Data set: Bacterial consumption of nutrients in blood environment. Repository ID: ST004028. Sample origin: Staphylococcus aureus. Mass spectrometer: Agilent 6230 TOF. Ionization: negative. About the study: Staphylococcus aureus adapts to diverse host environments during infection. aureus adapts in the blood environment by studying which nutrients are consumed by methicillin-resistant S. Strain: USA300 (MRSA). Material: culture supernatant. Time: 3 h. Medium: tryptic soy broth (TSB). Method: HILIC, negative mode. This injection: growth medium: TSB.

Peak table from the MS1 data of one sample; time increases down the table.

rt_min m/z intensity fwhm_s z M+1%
1.67 499.126 1.3e4 4 - -
1.67 790.926 1.2e4 5 - -
1.67 670.968 1.2e4 5 - -
1.67 776.910 1.1e4 5 - -
1.67 221.032 1.0e4 7 - -
1.67 640.217 9.8e3 5 - -
1.67 843.249 9.2e3 5 - -
1.67 831.266 8.3e3 4 - -
1.67 98.972 8.1e3 6 - -
1.67 670.197 7.5e3 4 - -
1.67 216.929 6.6e3 6 - -
1.68 1055.882 5.1e4 14 - -
1.68 572.990 4.5e4 7 - -
1.68 555.177 4.3e4 9 - -
1.68 558.974 3.4e4 8 - -
1.68 278.988 2.9e4 6 - -
1.68 294.993 1.8e4 8 - -
1.68 656.951 1.5e4 5 - -
1.68 569.170 1.4e4 5 - -
1.68 692.949 1.4e4 6 - -
1.68 568.172 1.1e4 9 - -
1.68 837.397 9.1e3 4 - -
1.70 456.112 5.3e4 7 - -
1.70 345.043 4.7e4 8 - -
1.70 475.014 2.9e4 9 - -
1.70 460.998 2.2e4 8 - -
1.70 497.131 2.1e4 5 - -
1.70 394.057 2.0e4 5 - -
1.70 381.058 1.8e4 4 - -
1.70 703.226 1.8e4 6 - -
1.70 496.071 1.7e4 6 - -
1.70 278.040 1.6e4 10 - -
1.70 717.239 1.6e4 6 - -
1.70 733.098 1.2e4 4 - -
1.70 705.067 1.2e4 4 - -
1.70 678.933 1.1e4 6 - -
1.70 581.162 1.1e4 4 - -
1.70 594.977 1.1e4 6 - -
1.70 569.244 1.0e4 5 - -
1.70 580.958 9.5e3 5 - -
1.70 156.924 9.4e3 10 - -
1.70 695.265 9.1e3 4 - -
1.70 252.905 9.0e3 5 - -
1.70 578.202 7.2e3 6 - -
1.72 154.927 2.5e4 13 - -
1.72 719.081 2.2e4 7 - -
1.72 377.039 2.0e4 9 - -
1.72 363.021 1.9e4 9 - -
1.72 567.154 1.4e4 6 - -
1.72 839.042 1.3e4 5 - -
1.72 635.122 1.2e4 5 - -
1.72 294.006 1.2e4 6 - -
1.72 741.062 7.8e3 4 - -
1.73 315.036 3.4e4 8 - -
1.73 369.074 3.0e4 10 - -
1.73 1053.871 2.8e4 14 1 24
1.73 209.807 2.3e4 13 - -
1.73 537.140 1.8e4 9 - -
1.73 207.810 1.7e4 13 - -
1.73 349.125 1.7e4 7 - -
1.73 621.106 1.7e4 6 - -
1.73 349.055 1.4e4 6 - -
1.73 630.194 1.2e4 4 - -
1.73 211.804 1.1e4 12 - -
1.73 607.092 9.7e3 5 - -
1.75 185.021 5.0e4 15 - -
1.75 437.141 4.4e4 5 - -
1.75 153.867 3.4e4 15 - -
1.75 301.021 2.8e4 6 - -
1.75 155.864 2.5e4 13 - -
1.75 433.182 2.5e4 7 - -
1.75 549.184 2.3e4 5 - -
1.75 715.277 2.2e4 8 1 39
1.75 299.077 2.2e4 8 - -
1.75 336.050 2.0e4 9 - -
1.75 466.156 1.9e4 4 - -
1.75 175.837 1.8e4 7 - -
1.75 193.067 1.6e4 7 - -
1.75 597.285 1.6e4 7 1 39
1.75 523.135 1.6e4 6 - -
1.75 481.162 1.3e4 8 - -
1.75 324.093 1.2e4 4 - -
1.77 457.166 4.9e4 4 - -
1.77 478.207 3.9e4 7 - -
1.77 508.214 3.8e4 6 - -
1.77 431.176 3.4e4 4 - -
1.77 491.177 3.0e4 4 - -
1.77 255.055 2.7e4 6 - -
1.77 329.143 1.7e4 7 - -
1.77 287.002 1.6e4 20 - -
1.77 346.111 1.4e4 4 - -
1.77 84.976 1.1e4 13 - -
1.77 462.154 1.0e4 5 - -
1.78 217.078 4.6e4 6 - -
1.78 484.204 2.7e4 5 - -
1.78 290.087 2.1e4 4 - -
1.78 201.801 2.0e4 7 - -
1.78 419.166 2.0e4 6 - -
1.78 421.152 1.8e4 6 - -
1.78 162.838 1.7e4 8 - -
1.78 160.841 1.6e4 10 - -
1.78 462.026 1.6e4 6 - -
1.78 96.921 1.3e4 4 - -
1.80 265.059 4.3e4 4 - -
1.80 374.146 2.2e4 4 - -
1.80 187.018 2.0e4 6 - -
1.80 449.175 2.0e4 4 - -
1.80 232.764 1.7e4 4 - -
1.80 796.311 1.5e4 6 - -
1.82 317.053 2.0e4 4 - -
1.83 620.930 4.7e4 3 - -
1.83 935.338 4.7e4 4 1 47
1.83 599.123 3.4e4 7 - -
1.83 844.240 3.3e4 4 - -
1.83 330.048 3.0e4 3 - -
1.83 759.224 2.7e4 4 - -
1.83 236.957 2.7e4 4 - -
1.83 856.225 2.6e4 4 1 44
1.83 953.349 2.1e4 4 - -
1.83 316.035 2.0e4 17 - -
1.83 1022.373 1.3e4 14 - -
1.83 124.958 1.1e4 9 - -
1.85 686.174 4.5e4 5 - -
1.85 386.033 3.7e4 11 - -
1.85 453.033 3.2e4 3 - -
1.85 480.078 2.3e4 4 - -
1.85 494.096 1.8e4 3 - -
1.85 436.146 1.7e4 12 - -
1.85 566.212 1.3e4 9 - -
1.85 210.032 1.3e4 11 - -
1.85 476.107 1.2e4 5 - -
1.85 491.229 9.8e3 7 - -
1.85 538.183 8.9e3 6 - -
1.85 271.032 8.5e3 6 - -
1.85 601.253 8.2e3 10 - -
1.87 992.265 4.3e4 6 1 39
1.87 698.226 3.6e4 7 1 40
1.87 541.156 2.5e4 11 1 54
1.87 1090.242 2.5e4 7 1 44
1.87 568.164 2.4e4 8 - -
1.87 142.928 1.9e4 10 - -
1.87 585.105 1.9e4 6 - -
1.87 670.170 1.7e4 9 - -
1.87 133.923 1.5e4 10 - -
1.87 664.253 1.4e4 6 - -
1.87 733.236 1.4e4 8 1 43
1.87 658.173 1.3e4 9 - -
1.87 796.207 1.1e4 5 - -
1.87 644.056 9.4e3 4 - -
1.87 742.038 9.3e3 4 - -
1.87 1112.225 8.5e3 5 - -
1.87 601.168 8.3e3 7 - -
1.87 116.926 7.9e3 11 - -
1.87 514.112 7.5e3 11 - -
1.87 1014.144 7.1e3 4 - -
1.87 113.934 7.1e3 12 - -
1.87 414.085 7.0e3 5 - -
1.88 360.033 3.9e4 9 - -
1.88 442.094 3.1e4 7 - -
1.88 115.920 2.7e4 11 - -
1.88 1065.925 2.5e4 10 1 36
1.88 511.163 2.0e4 5 - -
1.88 1056.964 1.5e4 11 - -
1.88 423.024 1.3e4 5 - -
1.88 375.109 1.2e4 8 - -
1.88 573.138 1.1e4 4 - -
1.88 474.106 1.1e4 9 - -
1.88 534.127 1.1e4 7 - -
1.88 458.012 7.1e3 6 - -
1.90 409.144 4.2e4 14 1 23
1.90 238.986 3.5e4 12 - -
1.90 455.085 2.3e4 13 - -
1.90 642.971 1.9e4 10 - -
1.90 444.089 1.5e4 8 - -
1.90 168.981 1.2e4 9 - -
1.90 267.057 1.1e4 8 - -
1.90 135.028 9.6e3 14 - -
1.90 234.984 8.3e3 9 - -
1.90 447.020 7.8e3 9 - -
1.90 460.105 7.1e3 10 - -
1.92 343.027 4.4e4 6 1 15
1.92 114.933 3.0e4 13 - -
1.92 501.138 2.4e4 9 1 29
1.92 544.994 2.1e4 10 - -
1.92 459.170 1.8e4 6 1 29
1.92 439.123 1.3e4 7 - -
1.92 557.138 1.1e4 7 - -
1.92 197.893 1.1e4 11 - -
1.92 366.060 1.0e4 7 - -
1.92 656.212 8.7e3 13 - -
1.92 362.026 7.7e3 8 - -
1.92 363.116 7.4e3 10 - -
1.92 196.052 7.4e3 7 - -
1.92 479.026 6.7e3 9 - -
1.92 612.193 6.2e3 13 - -
1.93 283.032 4.1e4 9 - -
1.93 523.012 3.6e4 11 - -
1.93 510.086 3.5e4 9 - -
1.93 381.012 3.1e4 8 - -
1.93 647.063 2.4e4 8 1 24
